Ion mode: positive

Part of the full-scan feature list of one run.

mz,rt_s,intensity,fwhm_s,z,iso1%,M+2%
541.154,56,3.1e1,3,-,-,-
799.131,57,4.1e1,5,-,-,-
558.112,57,3.1e1,4,-,-,-
314.082,57,2.1e1,3,-,-,-
553.075,57,3.1e1,3,-,-,-
860.143,57,2.4e1,6,-,-,-
537.106,57,1.9e1,6,-,-,-
455.006,58,4.0e1,5,-,-,-
519.021,58,3.9e1,4,-,-,-
531.064,58,1.6e1,7,-,-,-
169.019,59,5.2e1,4,-,-,-
773.961,59,1.2e1,3,-,-,-
995.045,59,1.9e1,5,-,-,-
113.029,59,1.7e1,3,-,-,-
735.982,59,1.4e1,3,-,-,-
227.023,60,5.5e1,3,-,-,-
174.896,60,2.6e1,4,-,-,-
416.884,60,2.2e1,4,-,-,-
105.116,60,1.9e1,5,-,-,-
661.023,60,1.6e1,5,-,-,-
222.951,60,4.2e1,3,-,-,-
711.983,61,9.1e0,4,-,-,-
490.185,62,2.9e1,5,-,-,-
652.932,63,1.2e1,4,-,-,-
367.124,63,7.1e0,6,-,-,-
276.002,63,2.9e1,2,-,-,-
499.122,63,2.5e1,4,-,-,-
463.070,64,2.6e1,8,-,-,-
249.054,65,7.1e0,6,-,-,-
265.024,66,2.5e1,5,-,-,-
116.070,67,1.0e1,4,-,-,-
306.020,67,1.3e1,7,-,-,-
305.152,67,8.1e0,6,-,-,-
230.998,68,2.7e1,3,-,-,-
102.096,68,1.1e1,8,-,-,-
277.972,68,4.2e1,6,-,-,-
322.975,69,2.1e1,3,-,-,-
157.017,70,2.7e1,4,-,-,-
205.956,70,1.6e1,3,-,-,-
120.070,70,7.1e0,7,-,-,-
185.955,71,1.0e1,4,-,-,-
139.046,71,8.4e0,4,-,-,-
147.079,73,3.1e1,11,-,-,-
382.089,73,5.6e1,7,-,-,-
128.036,73,7.1e0,6,-,-,-
325.052,74,4.9e1,5,-,-,-
363.014,74,4.7e1,4,-,-,-
215.024,74,1.6e1,6,-,-,-
184.086,74,9.4e0,3,-,-,-
158.964,74,1.0e1,3,-,-,-
143.964,74,9.1e0,6,-,-,-
116.075,75,8.1e0,4,-,-,-
147.083,75,2.8e1,2,-,-,-
175.031,75,1.3e1,6,-,-,-
102.095,76,1.5e1,3,-,-,-
189.043,77,2.2e1,8,-,-,-
460.201,77,1.6e1,2,-,-,-
231.003,77,3.2e1,3,-,-,-
127.045,77,2.1e1,4,-,-,-
141.962,77,2.1e1,4,-,-,-
393.979,77,1.7e1,3,-,-,-
589.081,78,1.5e1,4,-,-,-
128.076,78,8.1e0,6,-,-,-
101.029,79,1.7e1,4,-,-,-
460.216,79,5.1e1,3,-,-,-
134.052,79,1.4e1,5,-,-,-
203.051,79,1.0e1,3,-,-,-
136.065,80,5.2e1,3,-,-,-
113.031,81,1.0e1,4,-,-,-
115.044,81,2.4e1,8,-,-,-
175.125,81,9.1e0,4,-,-,-
102.096,82,1.6e1,8,-,-,-
589.078,82,1.6e1,4,-,-,-
118.086,82,1.2e1,2,-,-,-
230.998,83,3.9e1,5,-,-,-
157.018,83,3.2e1,10,-,-,-
247.050,84,1.6e1,5,-,-,-
165.064,84,1.6e1,6,-,-,-
102.061,84,1.1e1,6,-,-,-
116.038,85,7.2e0,5,-,-,-
143.042,85,1.8e1,3,-,-,-
155.007,85,1.2e1,7,-,-,-
349.969,86,8.1e0,4,-,-,-
419.971,87,2.2e1,2,-,-,-
104.059,87,3.4e1,5,-,-,-
308.095,87,2.4e1,5,-,-,-
391.985,89,2.0e1,3,-,-,-
123.010,89,1.5e1,5,-,-,-
431.037,89,2.3e1,4,-,-,-
320.144,89,1.7e1,3,-,-,-
189.047,89,1.6e1,6,-,-,-
118.089,89,1.0e1,6,-,-,-
405.987,90,5.5e1,4,-,-,-
462.996,90,3.6e1,4,-,-,-
123.051,90,2.1e1,6,-,-,-
364.062,90,8.1e0,3,-,-,-
265.098,90,9.1e0,4,-,-,-
147.033,91,4.2e1,3,-,-,-
215.022,91,4.2e1,5,-,-,-
440.001,91,4.0e1,5,-,-,-
409.031,91,3.6e1,4,-,-,-
189.131,91,1.7e1,5,-,-,-
407.043,91,3.9e1,4,-,-,-
175.029,91,3.7e1,4,-,-,-
314.985,91,1.4e1,12,-,-,-
116.077,91,1.0e1,4,-,-,-
485.026,91,9.1e0,4,-,-,-
348.076,92,1.9e1,5,-,-,-
185.960,92,7.2e0,3,-,-,-
673.195,93,4.4e1,4,-,-,-
365.121,93,1.5e1,4,-,-,-
113.970,94,1.9e1,17,-,-,-
143.965,94,1.2e1,4,-,-,-
348.082,94,2.0e1,5,-,-,-
140.015,94,8.9e0,4,-,-,-
130.969,95,2.0e1,2,-,-,-
128.958,95,1.2e1,2,-,-,-
116.073,95,7.1e0,2,-,-,-
148.068,96,2.3e1,4,-,-,-
396.038,96,9.1e0,2,-,-,-
123.046,97,2.4e1,3,-,-,-
127.045,97,1.2e1,7,-,-,-
246.151,97,1.5e1,3,-,-,-
130.976,97,1.4e1,6,-,-,-
120.068,97,8.2e0,6,-,-,-
381.087,98,5.3e1,2,-,-,-
158.968,98,1.8e1,7,-,-,-
211.971,98,1.7e1,5,-,-,-
141.021,99,8.1e0,4,-,-,-
141.963,100,5.2e1,7,-,-,-
381.091,101,3.2e1,4,-,-,-
155.008,101,1.8e1,9,-,-,-
130.052,102,3.5e1,3,-,-,-
170.088,103,1.0e1,4,-,-,-
148.066,103,1.6e1,11,-,-,-
185.953,103,1.0e1,4,-,-,-
157.015,103,8.7e0,4,-,-,-
127.044,105,1.4e1,5,-,-,-
158.970,106,3.4e1,6,-,-,-
381.093,106,1.5e1,3,-,-,-
104.113,107,1.2e1,11,-,-,-
348.081,107,3.5e1,5,-,-,-
102.096,107,2.0e1,31,-,-,-
185.957,107,1.8e1,5,-,-,-
145.983,107,7.8e0,3,-,-,-
277.041,109,1.2e1,7,-,-,-
158.965,109,2.2e1,5,-,-,-
139.009,109,1.2e1,6,-,-,-
349.051,109,1.1e1,5,-,-,-
330.069,110,5.2e1,3,-,-,-
386.099,110,7.1e0,5,-,-,-
119.051,111,2.3e1,3,-,-,-
316.009,111,1.0e1,5,-,-,-
113.969,112,3.3e1,24,-,-,-
830.295,112,8.1e0,5,-,-,-
564.219,112,7.1e0,5,-,-,-
524.210,113,2.7e1,6,1,30,-
205.126,113,2.4e1,3,-,-,-
166.064,113,5.2e1,3,-,-,-
355.084,113,4.7e1,4,-,-,-
119.055,113,4.6e1,4,-,-,-
219.142,113,3.8e1,5,-,-,-
667.089,113,2.2e1,4,-,-,-
189.961,113,2.2e1,6,-,-,-
644.198,113,8.1e0,4,-,-,-
241.162,114,5.6e1,12,-,-,-
247.132,114,3.3e1,4,-,-,-
152.060,114,2.6e1,3,-,-,-
232.008,114,1.1e1,3,-,-,-
261.072,114,8.1e0,4,-,-,-
170.054,115,2.1e1,4,-,-,-
169.019,116,5.3e1,4,-,-,-
128.956,116,2.1e1,4,-,-,-
649.243,116,9.1e0,8,-,-,-
111.023,116,8.2e0,6,-,-,-
130.972,116,2.1e1,3,-,-,-
185.998,116,7.6e0,3,-,-,-
169.022,117,3.7e1,4,-,-,-
260.169,118,4.4e1,4,-,-,-
121.068,119,1.1e1,5,-,-,-
104.107,119,8.3e0,3,-,-,-
247.138,119,3.7e1,3,-,-,-
128.952,120,1.9e1,3,-,-,-
229.156,120,4.4e1,3,-,-,-
130.970,120,2.0e1,3,-,-,-
142.972,121,1.1e1,3,-,-,-
111.984,121,7.1e0,4,-,-,-
158.965,121,2.5e1,5,-,-,-
112.959,121,7.1e0,4,-,-,-
348.192,122,8.1e0,3,-,-,-
134.111,122,1.0e1,3,-,-,-
116.077,123,2.9e1,4,-,-,-
288.206,123,2.8e1,4,-,-,-
253.126,124,1.0e1,4,-,-,-
186.080,124,1.7e1,2,-,-,-
136.078,125,1.8e1,4,-,-,-
171.118,125,9.3e0,3,-,-,-
261.155,126,4.8e1,3,-,-,-
112.963,126,8.7e0,6,-,-,-
246.150,127,3.8e1,3,-,-,-
